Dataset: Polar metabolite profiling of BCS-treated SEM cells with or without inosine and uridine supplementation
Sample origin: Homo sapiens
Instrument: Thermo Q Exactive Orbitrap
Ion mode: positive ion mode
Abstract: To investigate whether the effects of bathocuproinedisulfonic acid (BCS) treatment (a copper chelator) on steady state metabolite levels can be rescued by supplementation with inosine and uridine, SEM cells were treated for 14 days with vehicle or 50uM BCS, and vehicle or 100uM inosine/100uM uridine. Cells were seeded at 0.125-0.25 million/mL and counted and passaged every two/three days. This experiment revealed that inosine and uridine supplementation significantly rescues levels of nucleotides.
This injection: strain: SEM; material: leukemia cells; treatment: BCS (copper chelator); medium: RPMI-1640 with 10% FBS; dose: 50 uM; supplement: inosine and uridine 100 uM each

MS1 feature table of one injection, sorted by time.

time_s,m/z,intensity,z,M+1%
602,449.034,6.1e4,-,-
602,752.513,6.0e4,-,-
602,156.042,5.6e4,-,-
604,249.060,3.5e5,-,-
604,469.000,2.5e5,-,-
604,403.084,2.2e5,-,-
604,489.084,2.1e5,-,-
604,167.034,1.8e5,-,-
604,379.086,1.1e5,-,-
604,444.079,1.0e5,-,-
604,173.044,9.4e4,-,-
604,424.107,9.2e4,-,-
604,439.020,8.7e4,-,-
604,189.039,8.2e4,-,-
604,396.093,8.0e4,-,-
604,188.128,7.6e4,-,-
604,169.086,6.6e4,-,-
604,182.081,6.5e4,-,-
604,570.457,6.3e4,-,-
605,259.044,5.9e5,1,13
605,393.102,5.5e5,1,15
605,304.066,3.7e5,-,-
605,348.055,2.9e5,-,-
605,386.092,2.4e5,-,-
605,213.039,1.6e5,-,-
605,426.067,1.3e5,-,-
605,241.032,1.1e5,-,-
605,183.029,9.2e4,-,-
605,139.039,9.1e4,-,-
605,233.065,7.4e4,-,-
605,168.065,6.8e4,-,-
605,335.096,6.3e4,-,-
605,189.051,5.7e4,-,-
606,275.039,7.1e5,1,10
606,589.044,6.0e5,1,16
606,219.050,4.8e5,-,-
606,441.066,4.7e5,-,-
606,350.071,2.8e5,-,-
606,446.022,2.4e5,-,-
606,458.022,2.1e5,-,-
606,334.076,2.0e5,-,-
606,243.049,1.8e5,-,-
606,287.038,1.8e5,-,-
606,611.025,1.7e5,-,-
606,476.033,1.6e5,-,-
606,462.977,1.3e5,-,-
606,452.103,1.2e5,-,-
606,225.039,1.1e5,-,-
606,169.013,7.4e4,-,-
606,480.989,7.4e4,-,-
606,468.004,7.3e4,-,-
607,363.091,4.4e5,-,-
607,258.060,1.4e5,-,-
607,207.061,9.1e4,-,-
607,407.081,7.7e4,-,-
607,197.044,6.9e4,-,-
607,328.109,6.8e4,-,-
608,335.058,4.1e5,-,-
608,97.028,1.9e5,-,-
608,426.990,1.7e5,-,-
608,211.064,1.1e5,-,-
608,300.092,7.8e4,-,-
608,315.174,6.4e4,-,-
609,295.065,2.3e5,-,-
609,330.102,2.2e5,-,-
609,191.019,2.1e5,-,-
609,567.061,2.1e5,-,-
609,345.081,1.3e5,-,-
609,130.123,1.1e5,-,-
609,361.076,1.1e5,-,-
609,265.055,1.0e5,-,-
609,381.102,9.3e4,-,-
609,295.211,9.2e4,-,-
609,310.076,8.6e4,-,-
609,215.066,7.9e4,-,-
611,261.060,4.4e5,-,-
611,279.070,2.8e5,-,-
611,165.051,1.8e5,-,-
611,337.171,1.1e5,-,-
611,214.099,9.9e4,-,-
611,124.024,8.0e4,-,-
611,384.295,6.8e4,-,-
611,267.083,5.5e4,-,-
611,172.097,5.2e4,-,-
612,102.128,5.6e5,-,-
612,214.091,5.1e5,-,-
612,739.991,4.4e5,-,-
612,303.082,2.5e5,-,-
612,484.129,1.8e5,-,-
612,200.040,1.7e5,-,-
612,291.032,1.0e5,-,-
612,213.087,8.4e4,-,-
612,203.066,7.9e4,-,-
612,288.071,7.6e4,-,-
612,167.074,6.7e4,-,-
612,106.086,6.6e4,-,-
613,241.066,1.1e5,-,-
613,147.029,8.9e4,-,-
613,286.055,8.7e4,-,-
613,745.990,7.3e4,-,-
613,502.243,7.1e4,-,-
613,419.113,6.4e4,-,-
614,176.037,1.3e5,-,-
614,231.050,1.3e5,-,-
614,563.922,9.3e4,-,-
614,172.116,7.7e4,-,-
614,429.039,7.6e4,-,-
614,506.257,7.3e4,-,-
614,200.128,6.0e4,-,-
615,364.066,3.9e5,-,-
615,551.952,1.7e5,-,-
615,286.076,1.6e5,-,-
615,155.034,1.4e5,-,-
615,740.996,1.0e5,-,-
615,81.998,9.7e4,-,-
615,760.976,9.3e4,1,61
615,564.920,8.4e4,-,-
615,734.568,8.3e4,-,-
615,269.211,6.5e4,-,-
616,404.060,1.4e5,-,-
616,366.096,1.3e5,-,-
616,589.009,1.2e5,-,-
616,403.117,9.1e4,-,-
616,294.115,6.9e4,-,-
616,407.081,6.4e4,-,-
616,213.094,6.3e4,-,-
616,525.030,5.4e4,-,-
616,192.138,4.8e4,-,-
618,627.948,2.0e5,-,-
618,152.056,9.0e4,-,-
618,152.034,8.1e4,-,-
618,218.046,6.9e4,-,-
618,129.066,6.9e4,-,-
619,348.070,5.0e5,1,15
619,546.999,1.5e5,-,-
619,123.080,9.2e4,-,-
619,532.973,9.2e4,-,-
619,399.104,9.1e4,-,-
619,386.049,8.4e4,-,-
619,507.963,7.3e4,-,-
619,396.198,7.0e4,-,-
619,703.573,6.5e4,-,-
619,227.212,6.1e4,-,-
620,365.082,4.4e5,-,-
620,303.047,4.3e5,-,-
620,280.066,1.2e5,-,-
620,538.083,7.8e4,-,-
620,183.102,6.6e4,-,-
620,216.196,6.5e4,-,-
620,189.051,5.4e4,-,-
621,381.082,5.4e5,-,-
621,343.039,9.8e4,-,-
621,567.969,9.7e4,-,-
621,371.315,7.4e4,-,-
621,237.163,5.4e4,-,-
622,759.973,3.0e5,-,-
622,243.026,1.2e5,-,-
622,398.073,1.1e5,-,-
622,156.102,6.8e4,-,-
622,344.227,6.5e4,-,-
622,388.253,5.8e4,-,-
622,228.123,5.6e4,-,-
623,249.108,4.5e5,-,-
623,231.097,4.0e5,-,-
623,321.092,3.4e5,-,-
623,247.093,2.0e5,-,-
623,415.098,1.1e5,-,-
623,293.050,8.0e4,-,-
623,153.091,6.0e4,-,-
623,403.028,5.8e4,-,-
623,254.211,4.9e4,-,-
625,256.227,5.8e4,-,-
626,260.196,6.9e4,-,-
627,744.081,5.2e4,-,-
628,387.033,2.4e5,-,-
628,319.113,2.2e5,-,-
628,485.053,6.6e4,-,-
629,391.043,2.7e5,-,-
629,205.082,1.5e5,-,-
629,247.056,1.3e5,-,-
629,249.071,1.3e5,-,-
629,463.070,8.2e4,-,-
629,386.037,7.2e4,-,-
629,400.305,6.6e4,-,-
629,135.101,6.3e4,-,-
629,328.109,6.2e4,-,-
630,307.065,5.4e5,1,14
630,172.060,9.5e4,-,-
630,134.117,8.0e4,-,-
630,160.097,6.3e4,-,-
630,260.185,4.8e4,-,-
632,360.113,7.0e5,1,15
632,381.042,2.3e5,-,-
632,184.066,1.9e5,-,-
632,329.047,8.9e4,-,-
632,375.114,7.6e4,-,-
632,518.257,6.6e4,-,-
632,304.032,6.1e4,-,-
632,163.071,5.1e4,-,-
632,435.075,5.0e4,-,-
633,375.053,7.4e4,-,-
633,228.232,6.5e4,-,-
633,147.029,5.7e4,-,-
634,444.379,3.8e5,1,32
634,463.088,7.2e4,-,-
634,524.124,6.4e4,-,-
635,470.113,1.6e5,-,-
635,158.045,1.2e5,-,-
635,366.072,8.5e4,-,-
635,88.039,7.6e4,-,-
635,205.154,6.4e4,-,-
635,133.079,6.4e4,-,-
635,169.086,5.9e4,-,-
635,502.243,5.9e4,-,-
636,363.150,2.0e5,-,-
636,475.069,1.5e5,-,-
636,484.276,1.1e5,-,-
636,461.995,1.1e5,-,-
636,350.156,9.0e4,-,-
636,299.037,7.6e4,-,-
636,493.079,6.5e4,-,-
636,746.567,5.2e4,-,-
636,172.097,5.1e4,-,-
636,294.115,4.7e4,-,-
636,100.039,4.6e4,-,-
636,228.060,4.6e4,-,-
637,343.053,5.1e5,1,14
637,287.087,1.9e5,-,-
637,631.169,1.7e5,-,-
637,269.076,6.7e4,-,-
637,72.044,5.1e4,-,-
637,245.076,5.0e4,-,-
637,192.138,4.3e4,-,-
639,196.982,9.3e4,-,-
639,141.066,6.1e4,-,-
639,488.124,5.6e4,-,-
639,570.457,5.5e4,-,-
639,322.294,5.4e4,-,-
639,82.014,5.2e4,-,-
640,469.000,1.1e5,-,-
640,463.996,7.4e4,-,-
640,212.105,5.6e4,-,-
640,265.055,5.5e4,-,-
640,183.102,5.1e4,-,-
640,435.075,5.0e4,-,-
640,158.081,5.0e4,-,-
641,426.006,6.4e4,-,-
641,187.000,5.9e4,-,-
641,254.084,5.0e4,-,-
642,181.008,5.8e5,-,-
642,184.066,1.6e5,-,-
642,408.006,8.7e4,-,-
642,304.033,6.0e4,-,-
642,481.275,5.8e4,-,-
642,112.087,4.4e4,-,-
643,246.985,7.3e5,-,-
643,462.992,4.4e5,-,-
643,404.024,3.3e5,-,-
643,334.984,1.3e5,-,-
643,428.384,1.0e5,-,-
643,412.961,7.3e4,-,-
643,268.966,6.9e4,-,-
643,130.086,6.2e4,-,-
643,269.211,6.0e4,-,-
644,88.112,2.3e5,-,-
644,560.125,8.2e4,-,-
644,189.051,5.2e4,-,-
646,330.029,2.9e5,-,-
646,329.032,8.3e4,-,-
646,105.110,5.5e4,-,-
647,482.996,1.9e5,-,-
647,290.145,1.1e5,-,-
647,409.058,9.1e4,-,-
647,214.032,9.0e4,-,-
647,178.071,6.1e4,-,-
647,323.060,5.5e4,-,-
647,388.253,5.4e4,-,-
647,162.998,5.3e4,-,-
647,379.026,5.3e4,-,-
647,264.047,4.3e4,-,-
648,231.097,5.3e5,-,-
648,249.108,5.0e5,-,-
648,278.086,4.2e5,-,-
648,185.092,3.5e5,-,-
648,321.092,2.6e5,-,-
648,232.081,2.1e5,-,-
648,415.028,1.5e5,-,-
648,275.087,1.5e5,-,-
648,303.082,1.2e5,-,-
648,296.097,1.1e5,-,-
648,354.083,9.4e4,-,-
648,333.085,8.5e4,-,-
648,404.102,7.1e4,-,-
648,447.074,6.9e4,-,-
648,214.071,6.7e4,-,-
648,288.071,6.2e4,-,-
648,113.023,5.6e4,-,-
648,393.289,4.7e4,-,-
648,291.082,4.7e4,-,-
649,333.042,3.8e5,-,-
649,319.076,1.5e5,-,-
649,445.110,7.3e4,-,-
649,542.116,6.7e4,-,-
649,389.032,4.8e4,-,-
649,234.060,4.5e4,-,-
650,238.038,3.2e5,-,-
650,340.079,2.0e5,-,-
650,419.113,5.0e4,-,-
650,163.148,4.7e4,-,-
650,401.070,4.4e4,-,-
652,154.086,5.2e4,-,-
652,375.053,4.8e4,-,-
653,450.065,1.2e5,-,-
653,449.034,1.0e5,-,-
653,200.128,4.8e4,-,-
654,740.010,1.3e5,-,-
654,432.055,1.3e5,-,-
654,392.062,8.0e4,-,-
654,349.016,6.8e4,-,-
654,372.941,5.5e4,-,-
654,245.065,5.1e4,-,-
654,241.154,4.6e4,-,-
654,349.075,4.5e4,-,-
654,435.219,4.5e4,-,-
655,291.032,2.8e5,-,-
655,477.085,2.4e5,1,24
655,338.071,2.2e5,-,-
655,746.097,1.6e5,-,-
655,444.079,1.3e5,-,-
655,472.047,6.3e4,-,-
655,328.109,4.7e4,-,-
655,307.006,4.3e4,-,-
656,303.032,2.4e5,-,-
656,427.099,1.8e5,-,-
656,364.097,1.2e5,-,-
656,255.008,7.2e4,-,-
656,337.000,6.3e4,-,-
656,193.008,6.2e4,-,-
656,761.990,6.1e4,-,-
656,212.106,5.5e4,-,-
656,597.999,5.3e4,-,-
656,332.045,5.1e4,-,-
656,335.059,4.5e4,-,-
657,233.026,2.6e5,-,-
657,356.082,1.8e5,-,-
657,174.998,1.4e5,-,-
657,211.019,8.6e4,-,-
657,359.058,8.0e4,-,-
657,407.081,5.7e4,-,-
657,182.081,5.6e4,-,-
657,169.086,5.5e4,-,-
657,348.055,5.3e4,-,-
657,314.107,5.3e4,-,-
657,485.012,5.3e4,-,-
657,433.094,4.9e4,-,-
657,294.115,4.0e4,-,-
659,529.080,8.5e4,-,-
659,152.071,5.7e4,-,-
659,455.103,5.6e4,-,-
659,438.220,5.3e4,-,-
659,144.029,5.2e4,-,-
659,247.087,4.8e4,-,-
659,251.046,4.6e4,-,-
660,147.029,7.0e4,-,-
660,264.047,6.7e4,-,-
660,183.102,6.2e4,-,-
660,351.053,5.3e4,-,-
660,681.482,5.2e4,-,-
660,269.037,4.4e4,-,-
660,180.102,4.3e4,-,-
660,438.095,3.9e4,-,-
661,170.092,5.5e5,-,-
661,307.077,3.4e5,1,16
661,231.097,2.7e5,-,-
661,249.108,2.6e5,-,-
661,321.092,1.7e5,-,-
661,507.097,1.0e5,-,-
661,263.054,7.5e4,-,-
661,155.081,4.9e4,-,-
661,381.102,4.5e4,-,-
662,82.014,1.1e5,-,-
662,229.045,1.1e5,-,-
662,139.075,5.0e4,-,-
662,258.060,4.7e4,-,-
662,144.138,4.4e4,-,-
662,192.138,3.8e4,-,-
663,247.056,7.1e5,1,10
663,175.144,1.4e5,-,-
663,270.001,1.3e5,-,-
663,236.051,1.2e5,-,-
663,590.089,1.1e5,-,-
663,230.971,8.1e4,-,-
663,675.084,6.7e4,-,-
663,368.081,6.0e4,-,-
663,495.095,5.9e4,-,-
663,166.065,5.9e4,-,-
663,271.997,4.8e4,-,-
665,619.165,2.7e5,1,23
665,156.991,2.6e5,-,-
665,228.975,2.0e5,-,-
